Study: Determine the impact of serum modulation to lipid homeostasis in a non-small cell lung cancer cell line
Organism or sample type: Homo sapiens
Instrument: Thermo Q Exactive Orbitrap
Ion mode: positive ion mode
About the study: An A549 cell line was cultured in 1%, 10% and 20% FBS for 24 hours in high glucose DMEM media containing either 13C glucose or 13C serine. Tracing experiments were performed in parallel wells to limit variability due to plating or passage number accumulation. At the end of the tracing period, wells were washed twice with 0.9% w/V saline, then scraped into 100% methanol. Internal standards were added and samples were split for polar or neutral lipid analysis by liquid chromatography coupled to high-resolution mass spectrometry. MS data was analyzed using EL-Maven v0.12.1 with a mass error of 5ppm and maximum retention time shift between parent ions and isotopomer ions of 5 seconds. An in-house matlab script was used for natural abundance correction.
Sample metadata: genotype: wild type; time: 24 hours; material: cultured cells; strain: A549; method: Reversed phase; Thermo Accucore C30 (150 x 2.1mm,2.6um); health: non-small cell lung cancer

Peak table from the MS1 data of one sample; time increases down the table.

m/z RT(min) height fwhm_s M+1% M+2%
791.527 16.45 1.2e5 8 - -
732.596 16.46 8.0e5 8 39 11
857.578 16.46 6.5e5 8 45 19
723.584 16.46 3.4e5 19 36 -
876.550 16.46 2.3e5 7 53 -
734.529 16.46 1.7e5 8 - -
715.603 16.46 1.4e5 8 41 -
709.608 16.46 1.4e5 8 - -
781.498 16.46 1.3e5 8 50 -
739.546 16.46 1.2e5 12 - -
826.536 16.46 1.1e5 12 55 -
735.533 16.48 2.3e5 10 44 71
719.571 16.49 9.0e5 20 - -
729.512 16.49 5.0e5 17 45 20
733.527 16.49 2.0e5 8 - -
725.592 16.49 1.9e5 19 - -
719.531 16.49 1.9e5 28 - -
642.628 16.50 2.8e5 8 - -
929.265 16.50 1.5e5 8 57 -
891.301 16.53 1.3e5 6 - -
643.631 16.54 1.1e5 10 - -
694.538 16.55 6.6e5 10 38 12
614.597 16.55 1.7e5 8 46 -
734.499 16.55 1.7e5 6 - -
624.591 16.55 1.5e5 12 57 -
795.563 16.56 3.5e5 28 46 -
650.511 16.56 1.6e5 11 47 -
729.542 16.57 4.7e5 6 - -
540.503 16.57 3.5e5 7 36 -
653.521 16.57 2.4e5 12 39 -
367.376 16.57 1.6e5 27 - -
761.561 16.58 8.5e5 7 60 94
880.584 16.58 7.2e5 8 56 26
553.389 16.58 5.6e5 15 33 -
765.574 16.58 5.4e5 8 39 50
634.479 16.58 2.5e5 10 37 -
883.593 16.58 2.0e5 8 48 35
576.464 16.58 2.0e5 12 - -
749.600 16.58 1.4e5 19 - -
776.519 16.59 1.9e5 9 61 -
779.528 16.61 1.9e5 9 - -
760.200 16.62 5.9e5 17 71 48
726.503 16.62 4.2e5 20 - -
722.582 16.62 1.9e5 20 - -
338.180 16.62 1.5e5 273 - -
768.230 16.62 1.2e5 4 - -
763.275 16.63 1.6e5 5 - -
340.357 16.64 4.0e5 26 24 -
564.429 16.64 1.8e5 13 28 -
366.372 16.65 6.9e5 27 - -
727.507 16.65 1.9e5 19 - -
794.554 16.65 1.8e5 10 - -
765.515 16.65 1.6e5 9 - -
679.536 16.65 1.4e5 10 - -
738.543 16.65 1.1e5 17 - -
833.579 16.66 9.4e5 17 - -
721.578 16.66 4.9e5 20 - -
569.382 16.66 1.2e5 15 - -
797.565 16.66 1.1e5 15 52 -
720.553 16.67 4.0e5 9 41 -
720.575 16.67 3.5e5 20 - -
773.315 16.67 1.3e5 7 - -
778.271 16.67 1.2e5 6 - -
676.527 16.69 1.8e5 12 - -
326.128 16.69 1.2e5 51 - -
608.464 16.71 2.1e5 10 - -
776.296 16.73 7.2e5 5 25 -
798.277 16.73 4.5e5 5 29 -
793.322 16.73 2.2e5 5 39 -
758.284 16.73 2.1e5 5 37 -
852.550 16.73 2.0e5 10 53 -
700.233 16.73 1.8e5 16 70 -
821.354 16.74 1.8e5 5 - -
513.536 16.74 1.3e5 6 - -
774.280 16.75 6.7e5 5 30 -
791.306 16.75 5.7e5 5 32 -
796.262 16.75 3.8e5 5 31 -
923.289 16.75 1.5e5 14 - -
854.646 16.75 1.3e5 5 - -
877.634 16.76 6.7e5 6 46 13
755.527 16.76 6.5e5 16 44 -
819.338 16.76 1.9e5 5 31 -
891.301 16.76 1.8e5 5 37 -
837.640 16.76 1.1e5 6 - -
747.594 16.77 2.4e5 25 36 -
716.522 16.77 2.1e5 14 41 -
400.378 16.77 1.1e5 19 - -
752.519 16.78 5.8e5 21 - -
715.500 16.78 1.4e5 7 - -
691.501 16.79 2.1e5 9 38 -
688.490 16.79 1.7e5 8 48 -
742.537 16.80 1.7e5 23 - -
753.522 16.81 2.3e5 26 - -
341.099 16.81 1.5e5 149 - -
223.063 16.82 3.9e5 347 - -
745.547 16.82 2.4e5 19 40 -
859.594 16.83 1.1e6 9 43 24
663.416 16.83 4.2e5 5 52 12
878.566 16.83 3.3e5 9 80 31
692.568 16.83 2.9e5 8 - -
